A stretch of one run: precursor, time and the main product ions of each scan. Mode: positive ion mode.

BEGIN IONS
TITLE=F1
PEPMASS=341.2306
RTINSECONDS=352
121.099 17
129.070 11
137.057 10
156.067 11
161.011 10
163.074 27
170.156 10
171.117 14
173.093 13
175.112 10
181.093 10
182.064 11
183.113 12
191.105 16
198.144 12
226.085 25
227.088 14
240.231 15
250.139 10
252.179 10
255.146 10
263.160 10
271.166 18
283.178 10
299.153 16
301.214 17
303.224 32
307.192 12
323.187 10
325.213 85
326.161 11
326.215 20
327.209 11
334.688 10
339.193 100
339.235 15
END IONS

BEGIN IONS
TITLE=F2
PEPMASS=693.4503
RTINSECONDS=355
150.062 4
177.121 5
189.086 5
230.125 7
231.131 7
271.128 60
272.135 9
274.168 4
275.092 5
276.180 4
288.134 5
341.178 7
341.208 22
342.215 7
357.167 12
358.171 5
359.218 100
359.286 4
360.220 24
361.219 7
373.142 5
375.179 8
584.340 5
END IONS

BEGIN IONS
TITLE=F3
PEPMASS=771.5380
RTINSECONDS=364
175.112 27
207.096 30
211.047 25
212.092 23
225.044 30
236.043 23
256.194 28
271.156 27
281.134 25
287.170 24
359.222 29
362.218 24
371.239 25
374.263 28
383.265 25
383.308 29
384.209 26
388.214 27
389.264 100
393.202 34
401.229 47
401.273 32
401.319 25
402.231 39
403.233 38
403.261 28
404.259 24
405.238 23
406.162 25
435.173 23
458.342 26
505.239 25
656.390 27
656.502 29
739.428 23
768.618 24
END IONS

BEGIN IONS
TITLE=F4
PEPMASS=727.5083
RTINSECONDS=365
139.037 6
261.152 5
363.244 4
389.266 100
390.223 4
390.269 37
391.272 11
393.147 5
END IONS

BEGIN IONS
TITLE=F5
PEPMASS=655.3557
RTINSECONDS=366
117.067 11
119.085 10
133.098 12
161.129 10
169.099 9
175.109 11
191.140 11
197.131 9
231.097 48
255.211 13
283.204 12
301.211 33
302.219 20
317.207 41
319.227 29
321.238 56
322.243 13
341.206 26
342.211 11
357.172 16
359.219 49
360.222 22
389.262 15
464.206 11
495.246 10
496.241 11
523.260 11
535.269 11
536.268 17
577.282 11
595.288 100
596.294 30
597.302 10
623.292 10
624.277 13
653.272 11
END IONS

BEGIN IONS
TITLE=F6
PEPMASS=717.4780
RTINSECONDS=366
105.068 10
137.100 10
171.039 20
173.046 9
175.114 9
193.086 13
213.129 10
216.111 13
229.080 12
230.127 10
231.100 11
241.081 25
253.080 10
257.112 47
258.120 13
274.081 12
275.159 10
301.220 10
305.087 10
341.201 13
349.885 14
350.183 9
359.218 34
360.211 11
362.225 9
363.191 68
364.191 23
365.211 14
367.236 10
381.200 70
383.219 100
384.216 40
389.267 15
396.144 10
413.236 10
715.388 12
END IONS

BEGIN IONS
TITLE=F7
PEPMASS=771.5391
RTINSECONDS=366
125.056 35
129.126 36
159.952 35
167.034 32
205.047 43
217.979 34
219.173 33
235.062 42
246.067 33
260.105 35
263.060 32
283.106 33
311.166 32
313.149 34
342.206 37
357.184 46
359.126 34
359.212 32
361.109 35
373.144 32
382.264 40
385.208 38
387.191 36
390.266 100
401.235 32
401.350 41
403.249 32
404.261 39
407.237 37
423.089 35
434.266 83
435.260 35
493.095 32
524.285 32
662.021 32
675.373 38
END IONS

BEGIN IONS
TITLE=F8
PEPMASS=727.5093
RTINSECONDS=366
87.007 4
151.109 5
159.007 5
191.070 4
206.072 5
217.142 4
226.120 5
235.066 4
237.182 5
243.042 4
254.039 5
321.174 5
327.114 4
338.175 5
357.174 7
359.222 5
361.186 4
362.346 5
363.218 6
364.190 4
386.925 5
389.217 6
389.266 100
390.269 42
391.191 4
391.255 6
392.289 5
405.195 4
405.299 5
408.173 4
432.185 4
433.145 5
440.738 4
551.354 5
704.975 5
709.458 4
END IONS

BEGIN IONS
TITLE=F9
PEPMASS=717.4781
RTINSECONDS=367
139.046 10
171.037 11
172.045 15
176.078 14
193.083 14
202.122 10
213.121 11
215.105 9
217.079 28
218.082 13
231.095 19
233.080 10
241.080 17
251.074 10
252.073 12
253.079 19
292.128 12
320.151 12
332.156 9
333.203 14
357.176 13
359.218 10
361.224 13
363.190 48
365.206 26
375.172 10
377.237 11
381.199 70
382.208 22
383.217 100
384.218 20
385.246 10
446.240 12
514.158 9
623.300 14
715.409 10
END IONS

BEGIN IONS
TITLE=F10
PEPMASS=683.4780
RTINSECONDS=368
105.070 21
163.147 19
172.111 18
195.032 18
203.034 22
207.113 20
231.094 20
251.078 19
268.997 20
278.211 18
287.230 20
290.223 21
303.226 22
313.149 24
319.129 17
327.147 22
341.210 19
343.182 18
344.197 19
345.237 85
346.251 36
349.278 18
357.158 35
359.220 68
360.243 22
367.120 22
375.181 24
389.265 100
390.266 29
391.191 18
391.270 19
405.241 22
412.151 22
559.308 22
654.300 18
680.468 19
END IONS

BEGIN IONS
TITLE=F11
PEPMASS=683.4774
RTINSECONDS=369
73.898 27
151.077 31
153.048 31
165.085 27
180.074 28
199.114 30
235.068 28
235.130 28
240.109 28
241.047 27
241.078 34
261.017 35
265.250 28
294.101 33
305.139 29
312.150 31
315.224 28
317.227 30
319.213 36
336.147 27
343.241 36
345.238 92
347.176 34
347.248 32
350.279 31
359.216 66
389.261 100
391.267 29
395.305 28
411.207 28
458.696 30
462.720 27
505.181 30
636.427 34
676.391 28
681.972 31
END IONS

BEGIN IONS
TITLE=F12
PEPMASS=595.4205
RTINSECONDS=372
96.084 72
105.066 82
111.039 66
139.072 68
149.025 83
155.064 62
199.075 60
200.104 66
215.062 63
230.106 69
257.122 66
257.179 75
258.277 100
259.102 62
259.168 75
261.159 82
262.134 82
265.208 68
271.166 72
273.182 69
279.195 68
281.141 75
295.143 95
325.224 60
350.678 72
357.167 68
363.207 62
375.196 63
509.271 100
510.267 88
519.266 68
524.235 68
556.389 63
575.370 77
593.368 80
593.455 65
END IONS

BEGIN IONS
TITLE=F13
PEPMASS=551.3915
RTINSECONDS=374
121.067 85
199.089 71
211.099 64
217.060 59
224.173 76
244.104 78
248.179 78
251.002 76
262.099 71
271.154 73
285.146 70
295.191 80
301.141 54
310.152 61
328.138 85
330.171 88
357.177 73
362.229 78
365.148 61
375.196 71
381.257 95
393.159 81
425.216 63
428.316 73
437.160 100
448.388 75
500.918 64
516.268 78
517.005 68
535.330 80
543.424 61
549.297 81
549.340 70
END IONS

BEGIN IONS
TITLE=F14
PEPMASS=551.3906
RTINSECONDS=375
94.960 68
143.086 82
151.004 60
157.048 57
158.995 69
185.071 69
188.085 100
215.042 66
215.084 75
216.012 86
239.129 58
243.113 57
245.112 66
254.118 58
265.114 92
271.068 71
285.075 66
321.053 68
329.102 60
337.053 58
338.230 69
339.161 65
357.172 80
378.170 89
380.150 60
409.216 60
451.216 63
453.319 60
464.218 68
465.284 60
482.104 66
495.201 62
505.839 65
510.266 71
533.356 63
549.314 65
END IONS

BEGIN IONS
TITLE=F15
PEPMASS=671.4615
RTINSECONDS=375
147.046 11
149.093 11
161.153 10
165.024 8
177.031 11
179.039 8
189.026 8
191.065 83
192.069 9
205.082 12
219.138 9
231.049 8
231.111 9
235.128 27
236.131 8
268.143 9
273.145 14
278.155 9
319.220 13
333.200 11
335.193 8
337.233 34
341.205 8
357.170 13
358.174 11
359.219 100
360.222 43
361.234 13
375.197 13
389.270 15
519.215 8
563.265 15
591.256 15
623.283 16
624.285 11
669.289 13
END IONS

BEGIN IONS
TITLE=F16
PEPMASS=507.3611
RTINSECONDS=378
128.038 66
133.066 63
137.056 73
139.074 90
161.135 61
164.043 63
164.071 64
167.106 60
183.029 63
199.067 64
229.065 64
229.156 63
234.117 69
247.111 67
249.079 87
255.077 85
257.106 63
265.100 70
295.147 78
301.147 61
335.171 66
353.195 64
357.167 100
357.265 63
359.195 75
361.195 69
363.176 78
376.163 67
381.190 67
385.192 64
421.213 85
421.252 60
442.268 66
468.699 63
475.254 69
491.300 84
END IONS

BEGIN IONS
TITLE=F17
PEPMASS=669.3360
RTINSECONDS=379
147.044 5
151.035 7
177.123 25
211.062 39
212.066 7
229.073 21
235.129 8
239.094 9
255.174 7
319.223 7
333.208 18
334.211 6
335.190 41
336.188 8
337.233 100
338.236 16
341.211 12
353.200 23
354.206 6
355.180 5
357.171 10
359.218 43
360.215 8
369.205 5
383.171 7
384.178 8
490.234 5
505.219 5
507.300 10
545.203 6
562.254 6
576.230 5
591.255 21
592.258 13
633.282 6
651.282 10
END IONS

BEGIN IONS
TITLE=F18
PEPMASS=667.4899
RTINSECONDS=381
119.088 8
181.052 11
193.050 9
195.070 9
199.063 9
211.062 90
212.067 42
229.074 43
230.077 8
243.091 13
247.080 16
261.114 11
319.216 10
323.189 10
325.182 8
333.196 12
335.189 100
336.190 21
337.237 13
339.185 9
349.256 9
353.196 67
354.200 22
357.070 8
357.184 12
357.196 19
359.212 29
369.184 18
371.207 20
383.173 33
384.177 13
448.814 9
507.295 17
508.299 12
591.256 22
619.258 11
END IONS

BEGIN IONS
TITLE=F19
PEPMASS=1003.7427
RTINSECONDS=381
211.063 100
212.065 11
217.080 7
225.077 8
229.074 33
255.088 7
277.110 6
335.188 89
336.192 23
353.199 47
354.202 9
355.154 7
357.171 26
358.174 7
359.185 11
359.213 16
371.163 6
371.214 16
375.186 17
381.196 10
383.175 12
384.182 6
507.297 23
508.307 9
517.285 6
529.285 10
667.446 91
668.447 28
669.447 8
671.422 10
673.443 6
689.425 13
690.434 15
691.274 11
691.432 10
695.448 11
END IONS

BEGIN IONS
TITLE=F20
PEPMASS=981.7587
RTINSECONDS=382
181.053 5
199.063 6
211.063 77
212.066 7
217.078 5
225.075 7
229.074 31
325.167 5
335.188 68
336.189 17
337.200 4
341.202 8
353.198 51
354.203 6
355.194 4
359.216 17
371.207 11
383.172 22
384.179 6
507.298 24
508.299 9
632.429 5
667.445 100
668.446 30
669.453 12
673.455 22
END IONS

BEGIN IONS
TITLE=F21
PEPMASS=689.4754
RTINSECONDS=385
167.001 11
173.009 12
211.061 60
212.065 13
229.074 36
242.006 13
247.088 13
303.236 17
327.110 21
335.187 69
336.188 12
339.111 16
353.197 38
354.199 17
355.181 18
356.186 15
357.171 18
358.172 16
359.186 22
359.221 20
369.181 11
371.207 22
373.169 12
373.226 12
375.184 100
376.188 19
377.165 27
377.198 19
378.289 13
381.202 25
391.167 19
463.236 12
529.284 23
530.287 13
685.282 11
686.285 12
END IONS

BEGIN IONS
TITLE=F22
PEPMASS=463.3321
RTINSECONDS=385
95.090 60
105.095 61
135.115 93
179.111 56
185.116 52
187.082 52
187.142 52
193.053 68
211.129 61
211.169 61
218.073 55
229.077 54
231.079 63
231.142 52
245.196 54
249.054 54
252.724 57
275.123 63
276.276 54
290.074 58
295.249 67
301.213 57
302.191 54
306.260 57
307.124 54
317.049 55
324.213 71
325.231 58
334.201 52
370.158 71
374.113 100
375.177 54
383.222 54
385.240 57
425.342 55
461.275 92
END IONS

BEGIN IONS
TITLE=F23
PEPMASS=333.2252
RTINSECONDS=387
97.064 11
109.076 13
111.026 9
119.084 15
129.088 19
139.106 17
154.094 11
155.005 12
164.827 10
167.046 14
182.053 9
189.160 9
191.048 12
195.135 9
199.060 10
203.174 13
205.087 12
207.097 100
211.067 17
211.161 17
236.101 10
245.223 12
247.126 13
258.278 10
263.238 13
264.244 13
269.190 10
281.255 10
286.172 12
289.139 11
293.685 11
302.195 10
316.260 11
317.174 10
319.214 19
331.224 49
END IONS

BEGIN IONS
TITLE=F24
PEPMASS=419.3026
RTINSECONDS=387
105.044 14
107.011 14
128.063 13
167.047 13
168.065 14
179.066 16
180.074 14
183.136 14
193.083 15
195.093 14
197.103 14
200.014 15
207.098 36
208.100 23
213.181 15
219.087 14
223.123 26
229.074 15
229.141 13
233.109 21
250.990 14
269.108 15
276.154 16
277.144 15
289.143 18
293.127 31
333.158 15
337.236 74
338.234 100
339.242 48
362.248 17
377.184 14
381.179 16
405.368 16
417.157 14
417.251 16
END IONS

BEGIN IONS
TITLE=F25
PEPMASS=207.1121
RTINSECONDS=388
111.078 14
111.116 12
113.044 17
114.030 13
119.040 13
121.036 13
122.038 15
123.045 14
123.061 14
125.984 13
127.051 12
135.051 13
137.044 12
137.096 15
139.003 15
140.064 14
146.101 22
147.051 12
153.068 16
155.107 23
163.086 14
166.097 13
166.997 20
167.032 30
168.095 88
177.100 100
179.086 14
181.054 37
186.108 32
189.102 22
191.119 14
195.071 27
195.116 25
197.045 25
198.048 17
END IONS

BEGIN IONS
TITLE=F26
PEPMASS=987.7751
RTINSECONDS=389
211.061 11
212.067 4
217.079 21
229.078 37
230.080 5
335.188 13
336.192 10
337.202 4
341.205 37
342.211 6
353.200 5
354.200 6
359.215 100
360.219 18
361.221 6
667.444 4
673.461 61
674.461 15
675.467 5
END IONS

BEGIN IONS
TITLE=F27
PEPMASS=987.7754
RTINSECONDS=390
211.064 15
213.057 5
215.055 6
217.079 33
229.078 32
230.080 6
247.139 5
335.188 19
336.193 16
337.189 7
339.186 7
340.184 5
341.203 42
342.207 6
353.197 6
354.208 7
359.215 100
360.216 22
371.204 5
388.176 5
508.296 7
509.304 9
529.280 7
655.419 5
667.446 5
668.446 12
669.449 9
671.443 5
672.415 5
673.462 74
674.464 30
675.472 6
677.415 5
693.291 4
END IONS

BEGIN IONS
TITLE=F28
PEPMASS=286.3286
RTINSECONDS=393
103.064 52
126.096 54
137.119 67
157.098 49
160.058 81
181.157 44
183.124 45
184.914 46
207.099 49
219.112 62
225.127 49
229.073 51
244.269 49
253.079 70
253.158 56
253.189 43
266.864 46
268.301 34
284.314 54
284.337 100
284.820 45
END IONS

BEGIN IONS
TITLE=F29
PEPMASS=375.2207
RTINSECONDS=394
97.060 68
106.066 83
119.080 57
121.062 89
137.098 62
156.082 68
161.099 68
165.123 65
166.998 62
171.121 73
175.109 79
183.072 57
209.158 60
217.037 57
232.134 71
241.004 59
244.076 92
245.140 59
263.137 62
275.189 68
276.193 67
276.955 79
277.197 75
295.072 100
300.150 59
315.259 81
324.295 68
332.185 62
335.192 64
345.186 81
347.183 59
357.174 65
365.193 76
369.159 60
370.737 87
373.223 62
END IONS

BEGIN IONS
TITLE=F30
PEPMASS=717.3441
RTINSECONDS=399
181.087 41
193.000 46
215.176 39
217.160 43
233.089 47
233.174 46
305.115 43
346.276 48
364.178 40
364.284 100
383.205 46
402.240 40
411.933 47
444.963 41
464.206 40
469.138 40
496.268 50
521.249 41
544.361 41
556.784 42
589.278 42
595.282 52
611.225 43
623.280 61
625.291 57
628.868 42
641.241 40
657.265 64
658.283 69
673.350 50
677.410 42
688.437 44
690.271 41
713.375 65
715.352 45
715.450 56
END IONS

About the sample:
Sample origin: Cyanobacteria
Mass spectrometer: maXis
Preparation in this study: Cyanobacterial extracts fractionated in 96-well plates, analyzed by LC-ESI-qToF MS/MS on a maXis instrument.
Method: LC-ESI-qToF MS/MS, maXis
Data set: Cyanobacteria
